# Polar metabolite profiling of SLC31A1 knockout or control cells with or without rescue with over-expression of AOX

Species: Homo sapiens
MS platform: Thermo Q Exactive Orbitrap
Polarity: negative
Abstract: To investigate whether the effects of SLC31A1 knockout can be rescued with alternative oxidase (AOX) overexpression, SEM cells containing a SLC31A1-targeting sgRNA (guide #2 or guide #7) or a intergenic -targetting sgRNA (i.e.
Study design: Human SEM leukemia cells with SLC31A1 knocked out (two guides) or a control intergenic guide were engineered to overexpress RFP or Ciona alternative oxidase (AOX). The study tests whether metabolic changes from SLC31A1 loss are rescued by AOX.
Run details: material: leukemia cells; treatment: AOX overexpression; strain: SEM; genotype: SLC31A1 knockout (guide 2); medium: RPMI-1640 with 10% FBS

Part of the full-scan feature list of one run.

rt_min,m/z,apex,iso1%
3.67,138.991,1.8e6,-
3.69,153.993,1.0e7,-
3.72,106.996,4.0e6,-
3.72,257.868,3.5e6,-
3.73,258.086,2.1e6,-
3.74,138.986,2.6e8,-
3.74,154.996,2.4e6,-
3.74,188.984,1.9e6,-
3.76,822.914,4.2e6,-
3.76,395.174,3.1e6,-
3.76,394.750,2.0e6,-
3.76,112.987,1.9e6,-
3.78,277.992,2.5e6,-
3.79,108.004,1.6e6,-
3.81,153.993,9.2e6,-
3.81,394.987,5.5e6,-
3.81,94.996,3.5e6,-
3.81,243.986,1.8e6,-
3.84,258.026,1.7e6,-
3.86,258.010,7.6e6,-
3.86,110.991,2.8e7,-
3.86,107.991,7.8e6,-
3.86,258.000,5.3e6,-
3.86,106.996,5.2e6,-
3.86,184.023,2.6e6,-
3.89,123.999,6.8e6,-
3.89,201.002,2.0e6,-
3.91,262.984,2.5e6,-
3.91,257.963,6.1e6,-
3.91,306.967,3.2e6,-
3.91,353.975,1.9e6,-
3.94,110.991,2.7e7,-
3.94,257.874,5.1e6,-
3.94,258.096,4.2e6,-
3.96,138.968,2.2e6,-
3.96,188.984,1.6e6,-
4.01,225.997,3.2e6,-
4.01,243.985,2.1e6,-
4.01,176.984,1.8e6,-
4.01,305.979,1.7e6,-
4.04,153.992,7.4e6,-
4.04,87.997,2.5e6,-
4.06,394.757,3.5e6,-
4.06,257.871,6.4e6,13
4.06,289.954,2.8e6,-
4.06,112.987,1.9e6,-
4.09,153.988,2.4e6,-
4.09,197.481,2.2e6,-
4.09,154.996,2.1e6,-
4.11,87.885,9.7e6,-
4.11,395.995,1.8e6,-
4.14,173.007,1.9e6,-
4.15,394.897,3.6e6,-
4.15,257.945,3.3e6,-
4.16,153.993,1.2e7,-
4.16,261.974,3.5e6,-
4.16,307.003,3.3e6,-
4.18,257.995,1.8e7,-
4.18,258.000,6.5e6,-
4.18,395.183,2.9e6,-
4.18,111.994,2.6e6,-
4.18,138.992,2.2e6,-
4.18,150.002,2.0e6,-
4.21,257.876,2.7e6,-
4.21,215.988,2.5e6,-
4.21,198.014,2.4e6,-
4.23,110.991,3.2e7,-
4.23,124.994,1.2e7,-
4.23,123.999,8.3e6,-
4.23,304.978,7.3e6,-
4.23,394.931,5.2e6,-
4.23,258.096,4.4e6,-
4.23,214.987,4.0e6,-
4.23,188.984,1.9e6,-
4.26,257.993,1.5e7,-
4.26,395.166,3.0e6,-
4.26,243.986,2.6e6,-
4.26,138.968,1.8e6,-
4.26,289.954,1.7e6,-
4.26,176.984,1.7e6,-
4.28,260.980,3.2e7,-
4.28,257.967,2.0e7,-
4.28,274.980,9.5e6,-
4.28,257.872,6.8e6,-
4.28,205.974,2.5e6,-
4.28,200.013,2.4e6,-
4.31,153.993,1.1e7,-
4.31,106.996,5.4e6,-
4.31,232.986,4.3e6,-
4.31,232.993,3.7e6,-
4.31,87.996,3.4e6,-
4.31,197.977,2.6e6,-
4.31,189.979,2.0e6,-
4.33,795.939,2.3e6,-
4.33,305.979,1.6e6,-
4.35,258.010,8.8e6,-
4.36,196.979,2.3e7,13
4.36,174.984,2.1e7,-
4.36,135.986,7.5e6,-
4.36,112.987,2.2e6,-
4.36,141.985,1.8e6,-
4.38,138.020,2.6e7,-
4.38,153.993,1.3e7,18
4.38,205.987,1.2e7,-
4.38,151.981,8.0e6,-
4.38,229.959,5.5e6,-
4.38,177.979,3.6e6,-
4.38,153.989,3.0e6,-
4.38,151.994,1.9e6,-
4.38,241.974,1.8e6,-
4.40,258.019,3.5e6,-
4.41,122.991,6.1e7,-
4.41,257.869,6.4e6,-
4.41,175.486,3.6e6,-
4.41,243.985,2.3e6,-
4.41,822.914,2.0e6,-
4.41,229.999,1.6e6,-
4.43,258.089,6.1e6,-
4.43,201.021,3.5e6,-
4.43,124.987,3.4e6,-
4.43,87.996,3.3e6,-
4.43,200.983,2.5e6,-
4.43,286.971,1.8e6,-
4.46,257.971,1.5e7,-
4.46,395.000,4.6e6,-
4.46,139.023,2.6e6,-
4.46,198.014,2.0e6,-
4.48,257.945,3.8e6,-
4.50,398.967,4.5e6,-
4.51,257.963,6.6e6,-
4.51,277.975,5.4e6,-
4.51,261.974,3.7e6,-
4.51,234.985,2.6e6,-
4.51,197.006,1.9e6,-
4.53,258.004,6.8e6,-
4.53,258.026,2.4e6,-
4.53,395.050,2.4e6,-
4.53,94.996,4.6e6,-
4.53,123.994,4.5e6,-
4.53,138.991,3.1e6,-
4.53,189.992,2.7e6,-
4.56,257.996,1.8e7,-
4.56,153.993,9.6e6,-
4.56,139.985,3.3e6,-
4.56,202.987,2.8e6,-
4.58,307.015,2.0e6,-
4.58,352.971,1.5e7,-
4.58,395.000,5.7e6,-
4.58,257.865,2.8e6,-
4.58,176.984,2.2e6,-
4.58,243.989,1.9e6,-
4.58,88.106,1.7e6,-
4.58,246.985,1.6e6,-
4.61,258.000,8.9e6,-
4.61,216.979,8.0e6,-
4.61,232.986,4.9e6,-
4.61,277.995,4.9e6,-
4.61,197.977,2.2e6,-
4.61,140.990,2.0e6,-
4.63,230.990,3.8e7,-
4.63,110.991,3.4e7,-
4.63,87.885,1.4e7,-
4.63,201.002,1.9e6,-
4.65,232.974,1.7e7,-
4.66,139.989,2.8e7,-
4.66,204.979,6.5e6,-
4.66,171.015,6.0e6,-
4.66,256.974,5.4e6,-
4.66,164.018,3.9e6,-
4.66,154.995,3.7e6,-
4.66,139.023,2.7e6,-
4.66,154.003,2.5e6,-
4.68,350.976,1.5e8,-
4.68,200.018,2.4e7,-
4.68,257.875,6.0e6,-
4.68,197.481,2.9e6,-
4.70,257.954,1.0e7,-
4.70,226.009,6.0e6,-
4.70,200.984,2.5e6,-
4.70,243.985,2.4e6,-
4.70,188.984,1.9e6,-
4.70,173.007,1.6e6,-
4.73,258.091,7.1e6,-
4.73,217.987,6.5e6,-
4.73,138.991,3.0e6,-
4.73,175.982,2.6e6,-
4.73,140.990,1.7e6,-
4.75,395.179,3.5e6,-
4.75,178.988,2.0e6,-
4.75,88.107,1.7e6,-
4.78,155.000,2.5e7,6
4.78,244.974,7.6e6,-
4.78,185.969,5.4e6,-
4.78,305.970,5.2e6,-
4.78,174.002,2.9e6,-
4.78,168.046,2.7e6,-
4.80,394.759,4.0e6,-
4.80,396.022,1.8e6,-
4.80,197.987,1.3e8,8
4.80,793.943,2.3e7,-
